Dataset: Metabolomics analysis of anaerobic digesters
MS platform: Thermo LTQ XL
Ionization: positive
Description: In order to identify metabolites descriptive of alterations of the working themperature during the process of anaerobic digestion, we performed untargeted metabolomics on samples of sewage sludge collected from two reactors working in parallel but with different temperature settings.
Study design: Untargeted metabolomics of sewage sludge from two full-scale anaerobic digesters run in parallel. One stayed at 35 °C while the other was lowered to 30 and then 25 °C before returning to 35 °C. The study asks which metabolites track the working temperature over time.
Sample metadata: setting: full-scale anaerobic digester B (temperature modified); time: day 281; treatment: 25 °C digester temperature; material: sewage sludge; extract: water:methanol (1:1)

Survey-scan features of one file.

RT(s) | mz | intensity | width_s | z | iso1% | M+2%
540 | 403.254 | 1.6e4 | 21 | - | - | -
540 | 114.091 | 1.5e4 | 12 | - | - | -
540 | 563.351 | 1.4e4 | 9 | - | - | -
540 | 620.309 | 1.1e4 | 5 | 2 | 77 | -
541 | 136.940 | 1.3e5 | 12 | - | - | -
541 | 164.113 | 3.0e4 | 11 | - | - | -
541 | 599.379 | 2.6e4 | 9 | - | - | -
541 | 215.139 | 2.5e4 | 9 | - | - | -
541 | 146.093 | 1.5e4 | 15 | - | - | -
541 | 609.844 | 1.4e4 | 16 | 2 | 86 | -
541 | 199.180 | 1.3e4 | 13 | - | - | -
542 | 573.815 | 1.4e4 | 8 | - | - | -
542 | 105.042 | 1.2e4 | 32 | - | - | -
542 | 233.149 | 2.5e5 | 13 | 1 | 9 | -
542 | 268.099 | 1.7e4 | 15 | - | - | -
542 | 326.064 | 1.6e4 | 16 | - | - | -
542 | 391.284 | 1.0e4 | 15 | - | - | -
543 | 364.091 | 1.0e4 | 18 | - | - | -
543 | 96.921 | 9.3e3 | 23 | - | - | -
544 | 294.118 | 1.2e4 | 17 | - | - | -
545 | 621.392 | 1.6e4 | 9 | 2 | 77 | -
545 | 389.239 | 1.3e4 | 42 | - | - | -
545 | 433.266 | 1.2e4 | 18 | - | - | -
545 | 162.148 | 1.1e4 | 13 | - | - | -
545 | 303.210 | 1.1e4 | 23 | - | - | -
546 | 288.117 | 1.5e4 | 9 | - | - | -
546 | 237.978 | 1.3e4 | 5 | - | - | -
546 | 171.112 | 9.4e3 | 11 | - | - | -
547 | 631.857 | 1.7e4 | 7 | - | - | -
547 | 499.373 | 9.7e3 | 7 | - | - | -
548 | 123.091 | 2.0e5 | 54 | - | - | -
548 | 221.095 | 1.5e4 | 17 | - | - | -
548 | 340.163 | 1.2e4 | 21 | - | - | -
549 | 116.081 | 1.6e4 | 5 | - | - | -
549 | 611.354 | 1.6e4 | 43 | - | - | -
549 | 585.364 | 1.3e4 | 10 | - | - | -
549 | 96.921 | 1.2e4 | 14 | - | - | -
549 | 268.025 | 1.1e4 | 13 | - | - | -
549 | 463.302 | 9.2e3 | 19 | - | - | -
550 | 158.012 | 3.0e4 | 40 | - | - | -
